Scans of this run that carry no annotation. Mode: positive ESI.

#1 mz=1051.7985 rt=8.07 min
{"peaks": [[783.2368, 87], [681.3196, 83], [673.2029, 80], [671.1929, 86], [647.2265, 83], [540.3997, 149], [539.3987, 186], [538.3990, 439], [537.3953, 999], [537.2286, 129], [533.9669, 80], [401.2682, 179], [396.0280, 87], [381.2392, 99], [349.2700, 79], [329.2120, 86], [236.0224, 79], [218.0428, 91], [217.1191, 87], [203.1059, 86], [159.0865, 87], [143.9785, 90]]}

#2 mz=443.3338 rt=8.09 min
{"peaks": [[443.3328, 999], [441.3130, 72], [428.2125, 67], [403.3680, 81], [351.2342, 88], [343.1854, 67], [288.2064, 64], [265.1713, 63], [263.2391, 64], [227.1771, 66], [213.0726, 79], [209.1130, 66], [207.0055, 64], [181.1171, 77], [171.1069, 66], [171.0783, 71], [123.1218, 83], [121.0615, 76], [120.9784, 81], [109.1024, 68], [100.9990, 62], [81.9518, 74]]}

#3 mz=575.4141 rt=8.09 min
{"peaks": [[575.4102, 999], [573.3628, 109], [501.1969, 115], [486.9783, 109], [469.3614, 109], [400.2043, 102], [398.3692, 102], [363.2795, 100], [359.1916, 109], [347.2519, 106], [307.2297, 113], [286.1683, 102], [269.2525, 104], [215.0007, 121], [209.1388, 128], [208.0163, 96], [178.9247, 111], [146.0923, 162], [121.0659, 117], [119.0865, 98], [80.9490, 132], [68.9350, 130]]}

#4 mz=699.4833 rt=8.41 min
{"peaks": [[371.2065, 69], [370.2086, 210], [369.2870, 33], [369.2063, 999], [184.0726, 159]]}

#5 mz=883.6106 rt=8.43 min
{"peaks": [[554.1772, 97], [540.3454, 102], [539.3222, 213], [538.3928, 576], [538.3388, 133], [538.0304, 97], [537.3937, 999], [465.1633, 92], [437.2726, 97], [435.0474, 140], [407.4586, 110], [369.2934, 203], [369.2082, 273], [363.2075, 110], [353.2600, 95], [315.1793, 92], [284.7208, 117], [255.2061, 102], [184.0772, 95], [164.9334, 97], [140.9604, 100], [104.1111, 103]]}

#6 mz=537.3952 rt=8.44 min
{"peaks": [[537.3947, 999], [535.3228, 33], [521.4465, 20], [481.2625, 21], [479.2629, 26], [429.4645, 20], [369.2136, 37], [363.2914, 20], [322.1524, 24], [305.3375, 25], [247.2479, 24], [197.1920, 26], [184.0756, 20], [176.0885, 21], [174.0449, 21], [145.0147, 23], [140.0676, 22], [121.0573, 25], [113.0029, 23], [104.1038, 21], [92.0090, 26], [86.0933, 25]]}

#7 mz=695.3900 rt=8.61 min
{"peaks": [[695.3914, 999], [678.2141, 118], [624.1020, 120], [580.3661, 108], [537.3890, 139], [435.3040, 108], [407.2816, 122], [368.3220, 122], [354.2653, 110], [343.1151, 106], [337.2745, 106], [321.2531, 126], [313.6984, 112], [269.1315, 106], [237.1074, 137], [210.0797, 106], [165.0992, 108], [162.9911, 106], [159.8443, 114], [148.9507, 118], [140.9626, 130], [111.0439, 141]]}

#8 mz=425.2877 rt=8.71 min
{"peaks": [[425.2868, 999], [377.0891, 17], [342.3200, 20], [341.2763, 17], [325.3347, 20], [324.3214, 25], [281.1758, 18], [269.1347, 17], [235.1676, 18], [212.1187, 16], [207.0424, 20], [179.1399, 16], [162.1420, 20], [154.0816, 22], [140.0742, 19], [139.1113, 18], [115.0083, 16], [109.1001, 22], [98.9841, 26], [88.9645, 20], [88.0220, 19], [78.0388, 18]]}

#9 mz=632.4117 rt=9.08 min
{"peaks": [[632.4129, 999], [630.3967, 170], [575.3381, 111], [520.2850, 351], [518.3054, 103], [463.2410, 105], [460.2621, 203], [378.3365, 130], [377.2401, 145], [359.1794, 123], [323.2188, 109], [308.1468, 277], [297.9826, 118], [293.9200, 116], [292.1505, 105], [269.1021, 107], [209.0520, 103], [171.0102, 114], [139.0736, 112], [118.0855, 109], [101.0987, 125], [93.0680, 103]]}

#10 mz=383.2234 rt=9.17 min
{"peaks": [[383.2216, 999], [339.3036, 75], [338.3470, 83], [329.1935, 68], [324.3259, 82], [323.0835, 67], [281.3028, 68], [215.1899, 76], [215.0342, 72], [205.2017, 88], [191.1807, 74], [191.0061, 68], [190.9224, 81], [175.9958, 66], [174.9908, 85], [172.9879, 76], [171.0216, 72], [168.0444, 74], [152.9954, 147], [151.0103, 72], [145.0114, 73], [109.1043, 153]]}

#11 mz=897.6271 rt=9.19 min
{"peaks": [[556.5235, 32], [539.5571, 40], [539.3976, 161], [538.4692, 33], [538.3946, 354], [537.4650, 37], [537.3957, 999], [535.3638, 33], [437.4924, 37], [386.2109, 40], [385.2243, 39], [384.2225, 158], [383.2239, 608], [382.8861, 42], [378.2632, 33], [375.2502, 33], [326.0990, 51], [284.8144, 37], [261.1916, 35], [256.0639, 36], [207.9989, 35], [120.0792, 35]]}

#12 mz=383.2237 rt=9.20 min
{"peaks": [[383.2216, 999], [324.3599, 62], [310.2361, 56], [219.1736, 61], [215.0334, 64], [213.0110, 60], [201.1242, 71], [201.0227, 63], [200.0291, 88], [188.0353, 74], [186.9819, 65], [185.0106, 59], [174.9922, 66], [164.1501, 55], [145.0122, 55], [123.0774, 55], [122.1002, 59], [110.9243, 62], [96.9566, 58], [95.0886, 64], [88.9550, 55], [86.9120, 76]]}

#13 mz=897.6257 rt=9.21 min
{"peaks": [[667.4982, 72], [572.5208, 127], [554.5057, 140], [540.9886, 77], [539.4036, 175], [538.4993, 77], [538.3943, 450], [537.3932, 999], [537.1072, 107], [536.3860, 79], [501.2935, 79], [486.8761, 90], [449.3079, 77], [442.2570, 81], [385.2169, 113], [384.2296, 125], [383.2198, 508], [372.9619, 99], [299.0094, 74], [245.1447, 96], [199.1080, 79], [164.9713, 86]]}

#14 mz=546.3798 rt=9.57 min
{"peaks": [[546.3725, 999], [544.4245, 136], [543.4219, 233], [457.3169, 136], [434.2538, 314], [432.2550, 116], [387.0365, 140], [377.1902, 118], [353.1481, 111], [273.0891, 111], [270.1080, 114], [265.9489, 136], [243.0925, 118], [221.0412, 109], [207.1429, 134], [185.0928, 126], [177.0208, 109], [167.0737, 246], [165.1608, 126], [158.0527, 116], [135.1197, 109], [97.0607, 111]]}

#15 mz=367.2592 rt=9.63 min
{"peaks": [[367.2637, 172], [325.7216, 165], [325.3244, 217], [324.3228, 999], [322.9257, 157], [267.0512, 217], [222.1767, 165], [193.1975, 168], [188.1007, 232], [184.1629, 232], [183.1823, 247], [182.9725, 180], [179.0864, 206], [166.0607, 161], [165.1704, 157], [161.1283, 161], [130.0677, 217], [111.0772, 165], [109.1020, 202], [97.0662, 206], [67.0238, 232], [45.0006, 187]]}

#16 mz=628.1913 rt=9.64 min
{"peaks": [[626.4202, 239], [625.4021, 295], [625.3162, 274], [503.1554, 219], [445.1199, 337], [429.0995, 264], [373.0921, 544], [371.1826, 219], [371.0954, 544], [358.3019, 264], [356.0674, 222], [355.0694, 999], [299.0673, 229], [283.1490, 236], [248.1321, 219], [238.1089, 239], [223.0667, 399], [203.1193, 243], [167.0535, 378], [139.0689, 215], [118.0963, 270], [116.0829, 232]]}

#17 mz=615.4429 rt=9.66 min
{"peaks": [[615.4452, 999], [613.4803, 117], [611.8862, 119], [564.3302, 119], [453.5446, 170], [421.2311, 113], [387.2313, 165], [332.3386, 145], [331.9292, 149], [324.7971, 122], [321.0927, 145], [312.3021, 142], [293.1642, 129], [291.1629, 110], [264.1295, 113], [213.1128, 131], [186.0808, 129], [184.0742, 133], [162.9301, 110], [125.1303, 142], [123.1172, 115], [99.1178, 113]]}

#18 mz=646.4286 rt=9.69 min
{"peaks": [[646.4282, 999], [590.3895, 107], [587.4948, 70], [586.4103, 176], [535.3191, 112], [534.3015, 173], [532.2841, 77], [475.2841, 130], [474.2797, 123], [385.1924, 67], [365.1913, 87], [281.1594, 125], [280.1574, 152], [234.1487, 171], [225.1113, 100], [219.1005, 68], [207.1405, 78], [197.1078, 66], [193.0847, 77], [181.1169, 70], [117.0923, 86], [87.0438, 81]]}

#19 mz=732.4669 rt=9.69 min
{"peaks": [[732.4667, 999], [730.4421, 265], [729.0208, 122], [692.4855, 150], [676.4501, 132], [673.4741, 173], [672.4457, 179], [620.3486, 126], [612.4375, 134], [561.3313, 138], [560.3193, 126], [437.2301, 251], [427.2707, 128], [371.2208, 126], [354.2206, 126], [306.1619, 132], [288.1521, 203], [279.2064, 138], [261.1692, 130], [249.1138, 122], [241.7736, 179], [47.9038, 120]]}

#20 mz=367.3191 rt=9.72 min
{"peaks": [[365.2561, 197], [351.1484, 162], [349.3252, 146], [325.3639, 140], [325.3285, 178], [324.3248, 999], [256.2678, 169], [253.0828, 146], [242.1356, 264], [239.1752, 197], [225.2159, 150], [203.1029, 153], [184.1653, 277], [183.1892, 321], [181.1599, 162], [170.0528, 143], [165.1734, 207], [119.0837, 194], [109.1024, 159], [105.0686, 181], [95.0841, 146], [93.0721, 235]]}

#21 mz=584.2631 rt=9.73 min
{"peaks": [[584.2628, 44], [582.3399, 30], [301.1417, 37], [300.1451, 148], [299.1391, 999], [297.1275, 46], [287.1356, 73], [286.1310, 200], [285.1246, 43], [271.1061, 36], [227.1188, 55], [213.1074, 47], [184.0637, 49]]}

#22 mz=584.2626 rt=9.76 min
{"peaks": [[582.3604, 125], [563.0755, 127], [541.3274, 125], [540.4028, 125], [409.3103, 127], [357.0322, 136], [321.2534, 138], [301.1467, 129], [300.1441, 194], [299.1385, 999], [286.1305, 174], [283.1196, 129], [282.2707, 132], [280.1074, 129], [265.2518, 125], [264.2656, 127], [159.1214, 123], [151.1179, 165], [134.0771, 147], [123.1151, 138], [109.1003, 158], [104.1070, 167]]}

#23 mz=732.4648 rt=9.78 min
{"peaks": [[732.4660, 999], [729.4954, 165], [728.9932, 121], [715.3398, 112], [673.4379, 179], [672.5160, 113], [672.4333, 126], [647.4125, 119], [574.4955, 113], [524.3406, 130], [431.1829, 124], [427.3141, 161], [408.2669, 124], [405.2581, 123], [378.2635, 121], [371.2063, 115], [306.1709, 139], [257.1784, 123], [215.1462, 126], [186.1269, 113], [161.0605, 132], [107.9818, 115]]}

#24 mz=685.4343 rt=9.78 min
{"peaks": [[685.4320, 999], [683.4366, 167], [683.3228, 165], [671.1711, 128], [608.3707, 123], [513.3019, 186], [483.3592, 128], [461.3591, 135], [440.4118, 132], [315.1683, 125], [295.0870, 158], [281.1994, 144], [251.2359, 125], [234.1780, 121], [224.9055, 153], [224.0180, 139], [200.1165, 153], [184.0715, 121], [147.0547, 130], [119.0879, 158], [118.9730, 165], [87.0419, 128]]}

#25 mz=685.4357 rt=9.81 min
{"peaks": [[685.4363, 999], [683.4525, 182], [682.3724, 131], [665.4621, 138], [644.4119, 156], [588.2755, 120], [517.4448, 120], [504.3164, 131], [500.3779, 142], [396.2490, 131], [393.2947, 227], [373.3158, 138], [359.1988, 200], [285.8083, 140], [279.1897, 125], [274.9610, 140], [262.1402, 118], [215.0442, 129], [184.0743, 234], [157.1042, 151], [108.0459, 149], [86.0987, 140]]}

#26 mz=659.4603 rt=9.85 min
{"peaks": [[659.4606, 999], [600.4451, 91], [599.4393, 122], [578.4449, 75], [551.3233, 199], [548.3457, 119], [547.3373, 141], [495.2647, 107], [476.2822, 81], [466.3420, 95], [444.3430, 94], [439.2005, 103], [358.2447, 74], [354.2077, 90], [353.2006, 97], [334.1266, 152], [333.1487, 81], [289.1964, 77], [284.8117, 106], [278.1782, 74], [224.1494, 75], [117.0944, 100]]}

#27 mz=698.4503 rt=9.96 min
{"peaks": [[698.4504, 999], [696.4716, 115], [695.9677, 90], [649.4265, 125], [413.2594, 135], [403.2765, 101], [387.2282, 98], [382.9023, 85], [379.2585, 102], [341.1889, 125], [339.1505, 95], [261.1663, 134], [258.1631, 240], [255.1586, 129], [230.1740, 118], [223.0881, 87], [203.1277, 249], [200.1193, 215], [189.1443, 98], [156.0448, 85], [139.0741, 84], [87.0440, 310]]}

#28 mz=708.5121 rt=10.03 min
{"peaks": [[665.4551, 276], [664.4530, 446], [663.4536, 941], [609.3912, 209], [608.3987, 371], [607.3921, 999], [569.8273, 80], [553.3354, 134], [552.6250, 91], [552.3952, 80], [552.3330, 391], [551.3279, 896], [497.2725, 92], [496.2586, 124], [495.2686, 321], [439.2745, 88], [343.1967, 83], [339.2017, 80], [282.2944, 95], [201.1136, 83], [186.0812, 81], [115.0747, 81]]}

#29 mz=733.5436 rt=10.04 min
{"peaks": [[733.5484, 999], [716.5485, 109], [698.4396, 123], [675.2986, 127], [617.4022, 109], [481.2882, 142], [431.2539, 105], [430.3544, 123], [390.2657, 107], [284.8518, 107], [284.1510, 101], [258.1968, 109], [250.8742, 111], [244.1691, 127], [197.1277, 107], [195.1483, 129], [195.1094, 101], [146.0636, 107], [134.0842, 127], [133.0825, 109], [108.0853, 111], [87.0458, 103]]}

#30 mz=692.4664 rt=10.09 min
{"peaks": [[692.4677, 401], [690.5168, 590], [689.5154, 999], [689.4108, 124], [688.6329, 138], [688.4420, 111], [683.0782, 111], [669.7399, 130], [664.4507, 116], [632.4513, 223], [611.4435, 111], [610.4538, 177], [604.3810, 116], [551.3378, 206], [523.2758, 111], [498.3685, 173], [496.2679, 112], [255.1548, 165], [229.9566, 126], [194.0525, 116], [188.9115, 142], [161.1184, 120]]}

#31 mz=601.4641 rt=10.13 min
{"peaks": [[601.4668, 999], [590.3992, 80], [493.2669, 113], [443.2913, 92], [429.2826, 81], [427.3161, 83], [390.3518, 92], [377.2980, 85], [331.2021, 80], [322.1591, 94], [309.2034, 80], [282.9492, 80], [270.7975, 85], [269.0764, 101], [264.1299, 106], [259.0822, 80], [253.0923, 80], [200.9725, 112], [190.9034, 80], [151.0079, 94], [123.1130, 85], [96.9197, 97]]}

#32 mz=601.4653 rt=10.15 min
{"peaks": [[601.4657, 999], [559.0036, 78], [548.9725, 66], [548.7861, 67], [518.1245, 67], [454.3464, 65], [440.3896, 65], [421.2497, 95], [397.2358, 90], [328.2068, 86], [323.8565, 77], [317.2511, 62], [293.2740, 86], [287.2357, 71], [285.8157, 63], [256.2141, 61], [251.1641, 67], [251.1295, 80], [235.1713, 72], [213.1134, 66], [189.1143, 62], [166.0896, 62]]}

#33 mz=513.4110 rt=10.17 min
{"peaks": [[513.4117, 999], [511.2782, 59], [508.8404, 49], [476.0649, 46], [465.3607, 56], [458.3163, 46], [457.3721, 48], [451.7783, 47], [413.2856, 46], [381.8070, 50], [376.2140, 47], [363.7852, 84], [339.7767, 48], [318.7858, 68], [292.2975, 47], [259.0375, 53], [243.1482, 48], [184.9278, 53], [165.1122, 50], [112.9838, 57], [107.0874, 59], [105.0728, 57]]}

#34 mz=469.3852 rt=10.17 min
{"peaks": [[469.3854, 999], [413.9163, 62], [395.2332, 60], [341.3137, 55], [340.1065, 66], [305.2331, 63], [300.2009, 73], [294.3334, 51], [290.8142, 55], [289.9098, 56], [282.9828, 62], [280.1109, 60], [242.9716, 55], [239.2368, 72], [212.2349, 51], [179.1030, 58], [169.0305, 69], [152.1166, 64], [135.1127, 57], [123.0447, 53], [119.0881, 56], [115.0746, 72]]}

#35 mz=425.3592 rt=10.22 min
{"peaks": [[425.3577, 999], [409.1932, 48], [391.3062, 58], [381.1026, 58], [360.8922, 53], [355.1113, 48], [349.1579, 49], [340.2232, 61], [324.3173, 74], [321.1497, 48], [300.2623, 52], [264.2330, 49], [260.0298, 51], [219.1327, 70], [196.0514, 69], [146.9800, 64], [145.1158, 79], [137.0929, 67], [123.1172, 72], [119.0835, 67], [109.1001, 73], [97.0997, 77]]}

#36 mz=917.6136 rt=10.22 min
{"peaks": [[732.4210, 225], [731.4620, 162], [731.4075, 200], [694.3606, 228], [693.3624, 546], [676.3550, 169], [675.3420, 368], [639.4127, 175], [638.2958, 304], [637.3036, 622], [619.2936, 344], [583.3518, 206], [582.2424, 226], [581.2372, 458], [564.2308, 215], [563.2238, 248], [528.3034, 528], [527.3016, 806], [472.2427, 451], [471.2353, 999], [416.1775, 620], [415.1751, 675]]}

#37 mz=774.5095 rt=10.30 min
{"peaks": [[774.5061, 999], [772.4904, 347], [771.0050, 125], [770.3411, 132], [716.5002, 134], [715.5092, 132], [700.3550, 148], [660.3419, 132], [607.3852, 146], [602.3545, 215], [458.2759, 130], [433.1031, 134], [406.2219, 146], [334.1599, 186], [332.1444, 143], [289.1677, 128], [233.1715, 134], [203.1531, 157], [184.9756, 132], [118.0961, 139], [109.0832, 132], [87.0417, 148]]}

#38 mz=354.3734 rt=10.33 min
{"peaks": [[354.3761, 999], [352.2856, 96], [338.1371, 102], [311.1866, 90], [306.2549, 49], [285.2941, 136], [284.2939, 224], [272.1536, 71], [268.3108, 74], [254.2417, 87], [228.2661, 71], [193.1512, 71], [193.0628, 65], [182.1137, 49], [177.0234, 84], [158.1526, 167], [149.0140, 74], [121.0616, 80], [116.1067, 70], [109.1024, 73], [102.0968, 74], [83.9834, 80]]}

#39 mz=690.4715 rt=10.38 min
{"peaks": [[688.6191, 56], [688.4714, 999], [687.4536, 108], [654.2890, 50], [649.3510, 50], [646.5073, 49], [612.8404, 50], [373.2733, 60], [357.1519, 50], [347.1809, 50], [346.0299, 55], [315.0341, 54], [295.1894, 48], [251.1071, 54], [241.0692, 49], [222.1503, 57], [216.1619, 49], [215.1781, 55], [206.1431, 71], [184.0688, 59], [177.1129, 153], [151.0175, 53]]}

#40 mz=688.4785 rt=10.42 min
{"peaks": [[688.4746, 999], [686.4500, 295], [685.5255, 70], [685.4365, 635], [628.4549, 140], [576.3513, 112], [534.3771, 79], [524.1061, 71], [442.3138, 67], [441.3110, 71], [433.2550, 79], [365.2230, 111], [335.2528, 99], [309.1546, 100], [308.1496, 273], [290.1423, 72], [288.1566, 67], [217.1255, 84], [216.1380, 68], [205.0744, 72], [205.0061, 68], [130.0979, 67]]}

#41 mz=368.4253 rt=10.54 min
{"peaks": [[368.4261, 999], [350.3218, 55], [325.3323, 88], [324.3244, 319], [323.3017, 70], [320.1497, 55], [310.1282, 76], [299.1132, 79], [284.3116, 86], [272.3009, 72], [249.8139, 73], [242.8505, 85], [235.1282, 77], [190.0473, 56], [184.8816, 57], [184.1715, 99], [183.1854, 56], [177.1237, 69], [165.1248, 62], [120.1076, 102], [109.1065, 146], [107.0729, 80]]}

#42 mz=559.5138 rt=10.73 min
{"peaks": [[559.5135, 999], [557.4980, 145], [461.3933, 77], [403.0801, 110], [401.0672, 87], [399.0514, 92], [357.2422, 92], [343.1297, 81], [335.2259, 81], [282.2805, 75], [240.8626, 84], [233.1728, 106], [231.0975, 92], [226.9043, 80], [223.1055, 101], [213.1100, 86], [209.1156, 77], [162.9936, 95], [137.0720, 99], [115.0766, 112], [105.0685, 89], [82.9445, 81]]}

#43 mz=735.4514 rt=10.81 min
{"peaks": [[735.4611, 999], [733.5674, 373], [651.4340, 361], [620.3674, 349], [569.3938, 343], [559.5327, 361], [441.2419, 307], [438.7942, 415], [429.2075, 307], [376.1744, 319], [348.2741, 403], [336.9200, 313], [324.9187, 337], [291.1593, 355], [244.1684, 337], [185.1138, 409], [185.0624, 373], [181.9523, 361], [167.1384, 349], [164.9193, 512], [142.9343, 409], [87.0437, 361]]}

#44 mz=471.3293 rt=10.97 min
{"peaks": [[471.3267, 999], [469.3850, 111], [468.3973, 131], [459.4575, 141], [428.2661, 133], [427.3257, 111], [415.0291, 151], [410.4052, 111], [373.2663, 141], [372.1524, 141], [371.1532, 116], [351.2119, 141], [348.1935, 121], [301.8597, 126], [301.1660, 123], [299.1719, 116], [286.1179, 121], [233.2272, 143], [224.2415, 116], [190.9584, 128], [118.9732, 138], [107.9655, 126]]}

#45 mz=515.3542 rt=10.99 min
{"peaks": [[515.3517, 999], [513.4153, 246], [454.7765, 147], [428.2603, 190], [411.2659, 190], [387.1640, 158], [317.1752, 153], [317.1186, 182], [303.9898, 212], [289.7936, 145], [274.9834, 155], [257.1364, 158], [256.2637, 268], [253.0978, 161], [247.0154, 155], [199.1050, 161], [179.0677, 171], [176.0666, 252], [145.1036, 147], [140.1077, 241], [107.9662, 155], [96.9194, 142]]}

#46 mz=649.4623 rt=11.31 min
{"peaks": [[649.4658, 999], [647.4456, 380], [647.2491, 128], [538.3441, 107], [537.3307, 149], [536.3304, 145], [535.4239, 139], [535.3276, 139], [503.2774, 107], [485.3567, 143], [454.9254, 114], [365.1878, 126], [364.2350, 118], [350.1696, 126], [341.1961, 109], [321.1146, 139], [311.0147, 109], [286.2692, 109], [282.3243, 139], [242.9003, 137], [213.0715, 259], [161.0153, 114]]}

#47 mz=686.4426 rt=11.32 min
{"peaks": [[686.4426, 999], [684.4815, 586], [683.9266, 443], [622.2122, 466], [621.3398, 466], [540.8607, 510], [473.2886, 413], [434.3843, 450], [414.8428, 443], [381.3284, 420], [355.1343, 450], [336.1988, 466], [330.8481, 510], [319.0732, 503], [287.1814, 593], [282.2809, 413], [280.1807, 458], [218.9212, 480], [192.9026, 420], [187.9487, 510], [138.9779, 436], [132.9907, 496]]}

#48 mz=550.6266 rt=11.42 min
{"peaks": [[550.6279, 999], [540.0797, 94], [534.2608, 94], [491.3882, 120], [489.4820, 89], [487.5049, 107], [468.9525, 82], [429.3363, 100], [415.0615, 87], [406.1476, 97], [357.1526, 139], [344.1362, 85], [339.1174, 84], [319.2544, 119], [313.1745, 122], [288.9527, 95], [280.9965, 84], [231.0949, 102], [216.9209, 185], [203.1257, 87], [173.0757, 127], [97.0646, 107]]}

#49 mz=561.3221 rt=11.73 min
{"peaks": [[561.3156, 999], [559.5137, 773], [559.3771, 880], [558.4806, 249], [515.3154, 197], [421.1396, 185], [359.1406, 171], [343.2166, 182], [337.1671, 188], [284.2967, 182], [265.2682, 263], [264.2706, 423], [249.1722, 191], [249.0310, 177], [229.9557, 235], [208.1069, 214], [205.1039, 191], [179.9542, 174], [149.0180, 182], [147.0493, 200], [114.0611, 180], [107.9669, 203]]}

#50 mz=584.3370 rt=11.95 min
{"peaks": [[584.3347, 999], [582.5402, 164], [582.4146, 203], [582.3748, 320], [559.3596, 158], [508.3394, 184], [409.3243, 223], [355.2776, 197], [310.2548, 218], [293.1078, 145], [271.0884, 175], [255.1498, 141], [246.0714, 143], [235.0560, 145], [230.0663, 208], [176.0209, 281], [172.0833, 398], [155.0833, 169], [154.0708, 471], [139.0768, 143], [127.0618, 149], [121.0138, 141]]}

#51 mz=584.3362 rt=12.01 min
{"peaks": [[584.3284, 447], [538.3599, 228], [530.3735, 358], [508.3281, 185], [475.3155, 235], [474.3094, 235], [410.3226, 408], [409.8688, 157], [409.3249, 185], [355.2722, 192], [339.9957, 166], [339.1495, 178], [253.0863, 224], [225.0991, 196], [173.0786, 157], [172.0783, 999], [170.0862, 189], [154.0662, 401], [139.0268, 173], [129.0722, 153], [114.0913, 169], [100.0183, 155]]}

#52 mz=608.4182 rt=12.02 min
{"peaks": [[608.4186, 999], [605.3979, 135], [561.3871, 176], [559.8663, 160], [551.5072, 128], [534.3469, 126], [462.3541, 133], [436.3412, 183], [435.3400, 309], [399.2219, 137], [348.0888, 187], [336.2718, 130], [299.3466, 142], [282.3128, 128], [273.0970, 155], [272.1005, 158], [235.0913, 130], [201.1243, 169], [187.0962, 137], [174.0731, 137], [172.0788, 220], [148.0303, 140]]}

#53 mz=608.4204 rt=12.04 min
{"peaks": [[608.4219, 999], [606.4224, 136], [588.3820, 111], [541.2998, 120], [465.1632, 98], [435.3464, 100], [371.1751, 159], [366.2331, 113], [359.0220, 98], [347.0975, 116], [336.2640, 159], [329.1181, 96], [271.1608, 123], [261.1436, 105], [245.0737, 103], [199.0889, 115], [167.1516, 116], [160.1160, 98], [154.0670, 217], [138.0864, 105], [109.1024, 96], [87.0467, 148]]}

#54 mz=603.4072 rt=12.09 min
{"peaks": [[603.4015, 999], [601.8910, 117], [601.4490, 135], [570.3668, 98], [556.4807, 105], [537.2549, 96], [481.2607, 102], [443.1104, 102], [431.2527, 102], [430.3161, 115], [369.2361, 131], [343.1220, 96], [339.1385, 145], [337.1026, 111], [327.1441, 153], [293.1776, 102], [265.1577, 131], [224.9619, 113], [203.0657, 121], [196.8621, 94], [135.0038, 105], [133.0775, 94]]}

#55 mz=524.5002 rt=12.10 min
{"peaks": [[522.6008, 539], [521.4265, 154], [506.5011, 162], [487.0913, 159], [398.2612, 209], [355.1110, 159], [345.2315, 151], [307.1523, 176], [294.9331, 173], [282.9486, 167], [268.2640, 151], [260.9439, 198], [251.2645, 366], [250.2521, 999], [239.0487, 181], [237.1071, 184], [233.2236, 206], [206.1194, 151], [203.0685, 179], [158.0772, 209], [148.9870, 363], [115.0765, 179]]}

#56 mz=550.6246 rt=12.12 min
{"peaks": [[550.6258, 999], [547.4974, 166], [547.3605, 160], [530.3340, 132], [495.2681, 134], [482.2873, 122], [451.8189, 115], [386.1718, 115], [372.1565, 122], [371.2329, 128], [352.3483, 120], [328.9877, 134], [325.1949, 120], [288.1924, 151], [247.2377, 145], [242.8533, 118], [226.9640, 136], [193.0060, 134], [181.0098, 113], [140.0718, 170], [105.0705, 118], [82.9481, 115]]}

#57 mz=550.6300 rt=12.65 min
{"peaks": [[550.6262, 999], [515.5215, 95], [483.2837, 109], [482.9909, 79], [445.3200, 92], [383.1438, 83], [373.2232, 95], [357.1418, 76], [291.2249, 89], [288.9447, 106], [282.9763, 79], [271.9375, 79], [260.9417, 86], [244.9403, 79], [243.9395, 76], [231.1042, 79], [216.9256, 106], [215.0535, 86], [207.1059, 77], [175.9830, 121], [140.9630, 79], [107.9637, 83]]}

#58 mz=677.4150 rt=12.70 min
{"peaks": [[677.4074, 999], [596.0956, 148], [551.3171, 194], [495.2622, 118], [487.2480, 136], [481.2638, 134], [451.2598, 122], [425.7744, 125], [422.2501, 157], [342.9843, 143], [301.0085, 125], [283.2648, 125], [269.0026, 138], [263.1241, 161], [253.0238, 131], [230.9931, 125], [226.9534, 127], [199.0028, 122], [156.9879, 118], [127.1224, 118], [125.0177, 120], [96.9240, 152]]}

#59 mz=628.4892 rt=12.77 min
{"peaks": [[626.5104, 56], [626.4009, 63], [562.5073, 77], [562.4407, 54], [561.6179, 61], [561.5060, 396], [561.3475, 56], [560.5753, 103], [560.5056, 999], [489.0260, 56], [467.1646, 59], [401.2281, 57], [343.2343, 53], [304.9838, 57], [287.0070, 56], [270.9816, 63], [221.0180, 55], [190.0973, 57], [176.1415, 53], [163.0044, 62], [158.9640, 62], [123.0935, 74]]}

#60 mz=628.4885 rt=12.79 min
{"peaks": [[626.3905, 93], [625.3076, 71], [585.5178, 59], [562.5023, 243], [561.5046, 387], [560.5020, 999], [559.0604, 69], [546.0936, 72], [533.1872, 57], [526.5934, 59], [495.1373, 56], [401.2995, 57], [371.2190, 56], [357.1570, 71], [330.3894, 59], [295.3544, 57], [283.2642, 59], [278.1950, 58], [245.0805, 59], [239.0528, 70], [177.9453, 56], [109.1026, 77]]}

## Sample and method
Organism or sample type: Mus musculus
Acquired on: maXis
Sample: extract: methanol-water (7:3); genotype: specific pathogen free; method: C18 reverse phase, ESI positive, maXis impact HD; material: duodenum tissue
Project: GF vs. SPF Mouse Duodenum
MassIVE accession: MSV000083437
